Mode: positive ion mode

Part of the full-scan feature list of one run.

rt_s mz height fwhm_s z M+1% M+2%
984 568.548 5.8e1 9 - - -
984 560.486 3.3e1 3 - - -
984 662.611 3.2e1 5 - - -
984 551.500 2.4e1 5 - - -
984 482.436 2.1e1 2 - - -
985 566.536 7.2e1 21 - - -
985 536.487 4.0e1 19 - - -
985 633.567 3.6e1 3 - - -
985 678.632 2.7e1 8 - - -
985 453.761 2.3e1 4 - - -
985 504.416 1.8e1 6 - - -
985 687.620 1.3e1 3 - - -
985 622.580 6.4e1 11 - - -
985 614.152 4.3e1 5 - - -
985 588.506 3.8e1 8 - - -
985 644.565 3.5e1 8 - - -
985 540.521 3.5e1 5 - - -
985 548.489 3.4e1 6 - - -
985 512.494 2.7e1 7 - - -
985 702.644 2.4e1 6 - - -
985 555.525 2.3e1 4 - - -
985 728.637 1.6e1 4 - - -
986 615.106 6.0e1 3 - - -
986 618.544 5.0e1 5 - - -
986 614.141 4.2e1 7 - - -
986 341.921 1.2e1 5 - - -
986 788.539 3.2e1 4 - - -
987 593.554 3.6e1 6 - - -
987 514.506 1.4e1 7 - - -
987 562.492 4.8e1 5 - - -
987 744.527 4.5e1 4 - - -
987 600.510 3.0e1 9 - - -
987 654.548 2.1e1 6 - - -
988 580.550 7.1e1 9 - - -
988 594.560 7.0e1 13 - - -
988 618.559 5.7e1 15 - - -
988 648.607 3.9e1 5 - - -
988 146.983 3.7e1 19 - - -
988 609.588 3.4e1 7 - - -
988 441.291 3.2e1 5 - - -
